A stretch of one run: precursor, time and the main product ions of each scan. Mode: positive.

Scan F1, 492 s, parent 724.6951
59.063=18
427.325=11
496.279=6
552.335=25
607.365=7
608.401=44
663.475=3
664.449=100
664.478=41
689.649=11
724.688=7

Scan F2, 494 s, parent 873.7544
184.073=12
815.703=100
873.753=23

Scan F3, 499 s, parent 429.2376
57.072=1
71.088=4
95.087=2
109.097=3
137.092=2
149.095=3
163.114=5
165.092=25
175.106=2
177.090=4
179.109=3
191.108=3
201.130=1
205.125=6
215.137=1
219.143=3
233.150=7
303.227=1
303.240=2
317.243=3
383.342=5
401.343=3
411.341=1
429.244=100

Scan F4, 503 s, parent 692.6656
59.062=5
280.262=1
301.141=19
302.145=12
413.266=36
414.271=54
616.601=2
674.651=2
692.665=100

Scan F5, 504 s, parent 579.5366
301.141=100
579.534=69

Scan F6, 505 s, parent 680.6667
59.063=13
264.265=1
383.317=2
439.200=2
463.381=2
495.266=12
519.441=2
551.330=12
604.604=4
607.389=19
622.608=1
663.455=57
680.666=100

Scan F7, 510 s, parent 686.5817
149.022=4
167.036=1
205.084=1
279.163=3
385.332=4
391.283=13
408.317=1
651.573=2
651.604=2
669.593=2
669.618=1
686.576=100

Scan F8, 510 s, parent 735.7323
88.113=17
184.071=6
262.253=1
264.272=2
282.266=1
381.328=1
612.622=1
630.616=8
630.640=2
647.458=2
648.633=12
700.517=1
735.735=100

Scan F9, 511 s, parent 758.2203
147.067=1
184.073=6
207.033=2
221.084=3
267.002=1
281.051=16
295.103=1
326.966=1
341.018=7
355.071=5
369.120=1
415.035=4
429.091=8
503.107=12
741.191=1
758.223=100

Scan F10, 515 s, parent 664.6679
59.063=4
278.286=6
279.287=10
280.291=4
296.300=1
297.293=2
327.074=1
383.134=2
384.148=3
439.202=5
440.211=7
495.263=13
496.270=31
551.334=9
552.332=28
607.392=4
608.395=38
616.642=2
628.630=5
629.539=7
646.642=60
647.552=4
647.661=3
647.692=2
664.667=100

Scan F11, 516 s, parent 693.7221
59.062=2
88.113=18
264.259=3
293.311=3
301.139=21
302.140=18
303.140=4
303.151=6
337.278=6
338.277=4
393.337=5
395.348=7
396.354=9
413.269=34
414.275=70
415.273=57
579.534=25
606.617=8
630.632=6
631.624=4
657.596=2
657.633=3
658.582=23
658.632=2
675.652=14
676.573=19
676.680=4
693.720=100

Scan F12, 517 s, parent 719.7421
59.061=3
88.116=15
184.073=9
282.273=7
309.309=11
311.263=6
339.291=2
340.287=6
441.295=9
593.461=5
618.624=21
659.623=14
661.555=8
701.679=8
719.733=100

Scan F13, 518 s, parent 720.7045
59.062=5
88.113=1
184.072=2
313.148=1
369.365=1
579.532=17
619.625=1
644.623=4
644.650=2
660.599=1
662.528=1
662.575=1
685.393=1
720.695=100

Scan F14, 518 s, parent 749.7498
88.112=15
102.122=2
184.073=4
264.276=3
283.279=1
309.305=2
370.357=2
430.340=4
431.335=2
433.311=11
614.636=2
632.631=1
641.536=5
644.609=1
644.639=17
648.648=9
650.627=7
662.646=8
689.620=4
689.631=3
690.610=3
691.632=2
691.669=5
708.356=18
708.386=2
714.684=1
732.601=3
749.743=100

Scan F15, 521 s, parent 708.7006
59.062=5
88.112=4
340.254=1
385.333=1
429.239=2
430.250=1
593.596=2
632.628=1
649.555=2
650.641=2
650.659=2
655.642=2
673.575=1
673.623=1
691.501=3
691.607=2
691.640=1
708.701=100

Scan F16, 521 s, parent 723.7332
59.062=1
88.113=19
250.256=1
264.268=1
369.354=1
370.360=3
495.278=2
551.326=2
588.606=1
600.602=1
607.385=2
607.402=1
608.577=1
618.622=15
636.631=6
663.459=11
706.503=3
723.731=100

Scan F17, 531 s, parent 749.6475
59.063=17
264.267=17
282.281=4
432.351=28
433.354=37
614.626=5
630.546=5
632.636=100
650.645=36
658.644=5
731.593=5
747.171=4

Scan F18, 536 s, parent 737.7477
88.113=19
264.269=2
520.436=1
579.537=1
614.622=1
632.638=13
650.644=6
702.577=1
720.518=1
720.604=1
735.412=1
737.753=100

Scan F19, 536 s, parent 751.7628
88.113=32
89.117=3
102.129=24
310.306=3
632.639=10
650.635=2
650.666=3
709.386=6
710.385=78
711.383=21
751.767=100

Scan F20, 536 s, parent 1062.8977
413.267=12
672.625=100
1045.842=4
1062.903=57

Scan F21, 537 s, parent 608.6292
59.066=1
88.112=1
133.085=1
177.119=1
205.088=1
240.162=1
240.270=2
268.301=14
286.300=1
313.145=2
337.344=1
340.356=7
383.131=1
439.208=1
496.276=4
573.332=1
573.601=1
590.578=1
590.626=22
591.360=1
591.370=1
591.542=2
591.574=3
591.602=10
608.634=100

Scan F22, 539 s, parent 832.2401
147.066=1
184.074=1
207.034=1
221.086=3
266.999=1
281.052=6
295.102=1
326.967=1
341.018=2
355.070=18
400.985=1
415.035=2
429.089=4
489.066=1
503.106=3
575.515=1
577.119=2
649.521=2
772.610=1
772.639=1
773.515=2
832.238=100

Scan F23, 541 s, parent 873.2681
59.062=5
184.073=5
268.979=1
573.497=1
575.513=2
576.485=3
576.513=3
599.489=3
599.519=1
600.507=3
686.651=2
786.601=43
791.598=2
813.447=2
813.570=1
813.625=1
814.578=1
815.675=2
815.704=3
838.620=1
838.735=1
840.759=1
854.331=1
855.734=2
855.783=2
856.732=4
856.765=1
873.269=100

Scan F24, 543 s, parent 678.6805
89.067=2
95.083=2
264.263=5
266.281=1
273.222=1
278.284=1
296.323=3
369.366=2
580.513=5
580.543=11
618.185=1
642.650=2
642.663=2
643.537=4
643.639=2
643.691=2
646.603=2
660.662=50
661.465=7
661.549=3
661.605=1
661.675=4
661.694=1
678.672=100

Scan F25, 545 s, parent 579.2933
301.142=100
579.294=22

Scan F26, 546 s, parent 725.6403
59.063=9
335.136=2
413.263=2
542.499=1
552.339=1
608.370=1
609.380=1
609.416=1
624.670=1
665.458=3
665.492=1
666.483=3
666.684=1
707.853=1
708.640=1
725.642=100

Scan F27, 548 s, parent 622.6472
254.279=1
254.292=1
268.298=14
286.310=2
311.293=1
338.343=1
354.375=5
368.392=1
528.899=1
548.587=1
604.637=19
605.600=2
605.628=3
622.643=100

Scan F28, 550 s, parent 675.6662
360.352=24
640.628=100
658.639=4
675.667=12

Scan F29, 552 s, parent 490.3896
83.085=4
88.108=10
100.111=34
307.183=6
369.347=8
490.392=100

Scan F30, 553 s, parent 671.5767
147.116=2
161.134=2
163.148=1
165.164=1
189.178=2
203.176=2
215.189=1
219.222=1
229.199=1
233.229=1
257.229=2
259.246=1
264.267=1
273.256=2
285.224=2
303.231=4
303.243=2
313.279=1
314.276=1
367.347=5
369.353=44
393.302=11
397.353=1
398.362=2
636.586=3
636.607=10
654.428=2
671.581=100

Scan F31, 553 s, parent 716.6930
59.063=17
716.691=100

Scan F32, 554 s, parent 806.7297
88.112=10
184.072=15
343.256=19
493.423=8
495.442=28
507.420=2
519.442=15
521.449=11
547.455=3
547.485=3
549.495=7
561.455=2
575.500=100
577.512=8
589.473=3
603.529=46
623.495=5
702.605=91
747.469=3
747.508=8
771.460=3
788.741=4
789.637=3
789.661=7
789.694=3
789.722=3

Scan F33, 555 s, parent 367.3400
88.113=100
89.116=33
322.309=4
367.338=35

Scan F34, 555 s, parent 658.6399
360.352=16
640.630=100
658.643=22

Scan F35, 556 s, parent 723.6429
59.062=8
88.113=9
339.295=2
340.286=1
423.383=3
439.209=1
450.371=2
495.269=4
540.477=1
551.329=7
578.524=1
578.543=1
607.384=12
636.667=8
636.698=1
663.457=34
664.431=1
664.478=2
664.657=3
665.630=2
665.663=4
674.638=1
688.627=5
688.654=1
700.674=1
706.504=4
721.325=1
723.640=100

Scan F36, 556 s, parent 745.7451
59.063=3
88.077=15
88.113=26
184.071=6
184.082=2
261.230=4
317.245=4
337.282=3
467.389=3
467.417=4
545.454=13
545.474=4
641.638=6
663.580=2
680.592=3
680.621=3
685.443=3
685.459=5
685.620=9
685.655=5
687.568=8
713.671=6
745.738=100

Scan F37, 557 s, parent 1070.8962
413.266=66
414.260=2
607.403=2
663.460=11
679.609=3
680.483=3
680.625=65
681.614=1
1010.608=1
1070.903=100

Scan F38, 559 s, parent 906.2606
207.031=1
221.084=2
266.999=1
281.051=3
295.104=1
341.018=4
355.070=10
400.986=1
415.036=1
429.088=15
503.109=1
577.128=1
651.146=1
889.236=1
903.364=1
906.260=100

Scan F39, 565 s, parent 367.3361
88.113=100
89.117=35
159.118=4
280.097=2
322.312=6
367.337=39

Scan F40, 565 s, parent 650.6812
264.272=4
268.301=2
282.315=11
296.336=2
300.330=4
301.141=1
368.387=5
382.406=1
413.268=1
632.665=24
632.861=1
633.628=1
633.647=1
633.667=2
648.600=1
650.675=100

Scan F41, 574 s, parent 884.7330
313.274=1
549.491=3
571.462=1
573.486=25
575.503=45
577.518=11
589.487=1
597.487=1
599.503=1
601.516=2
611.466=2
849.694=1
867.702=20
884.740=100

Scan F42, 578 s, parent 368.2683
88.113=100
89.083=3
89.116=42
90.121=10
102.093=2
102.126=4
199.964=9
247.892=3
266.987=3
323.308=3
323.332=2
333.270=2
368.263=31

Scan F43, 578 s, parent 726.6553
109.101=1
225.224=1
425.364=5
425.407=1
439.376=6
439.397=2
453.398=20
467.410=15
481.392=1
481.432=11
495.431=4
509.452=22
523.469=3
537.484=8
537.511=2
551.519=2
565.497=2
565.530=2
685.440=9
691.663=2
709.653=3
709.711=2
726.666=100

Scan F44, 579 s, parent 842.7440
261.222=3
263.236=3
337.274=4
355.065=2
519.449=4
521.452=5
522.464=6
523.467=4
543.435=7
545.458=100
546.460=2
547.470=34
569.458=3
571.474=26
573.470=3
573.496=5
575.504=6
576.504=3
577.514=4
597.490=13
599.505=52
601.517=10
602.514=4
603.528=8
784.576=3
807.682=6
825.699=55
840.020=4

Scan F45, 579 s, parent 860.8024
549.489=100
573.487=2
575.502=6
577.520=5
587.469=3
843.710=22

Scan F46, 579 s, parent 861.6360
549.490=57
550.491=100
552.510=2
574.493=2
575.503=3
576.505=5
577.518=2
578.524=5
588.470=3
844.710=34

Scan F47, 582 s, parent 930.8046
59.062=6
88.114=11
468.364=6
485.356=4
486.366=5
631.536=5
633.552=3
823.658=3
845.646=13
845.680=5
847.673=6
848.683=100
849.585=5
872.676=23
872.703=11
895.635=5
895.657=4
912.834=4
913.797=8
927.789=3

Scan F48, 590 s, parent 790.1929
184.071=48
185.076=7
263.238=4
491.424=32
492.522=11
493.434=38
495.446=22
517.420=69
519.448=95
523.473=17
549.491=34
551.495=100
551.517=94
573.500=41
573.509=23
577.503=12
577.529=18
605.557=90
771.752=20
772.791=20
773.578=27
773.668=20
773.739=14
773.780=7

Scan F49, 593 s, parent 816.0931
124.997=5
184.072=100
205.154=8
313.268=3
495.440=4
517.423=17
519.437=17
543.428=4
543.450=6
549.464=6
549.494=17
551.467=6
551.508=25
573.477=4
575.502=6
575.525=15
577.506=43
577.533=53
603.519=3
758.549=9
758.582=11
799.684=5

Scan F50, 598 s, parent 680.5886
295.229=3
369.353=50
383.140=2
439.200=3
495.267=19
551.331=19
607.393=25
663.453=100
663.573=10

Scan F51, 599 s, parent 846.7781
261.220=8
262.224=7
313.272=4
545.457=11
546.458=33
547.466=59
548.475=55
549.481=93
550.492=90
551.494=94
571.470=14
572.475=53
573.481=81
574.489=49
575.496=63
576.504=21
577.510=28
578.523=5
579.525=5
599.504=9
600.507=46
601.510=72
602.524=11
603.525=21
605.543=5
811.704=20
829.719=100
844.046=7

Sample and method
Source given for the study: Homo sapiens
Method: reversed-phase LC-MS QTOF positive mode
Neuropathy: no neuropathy
Clinical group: Diabetic
Title: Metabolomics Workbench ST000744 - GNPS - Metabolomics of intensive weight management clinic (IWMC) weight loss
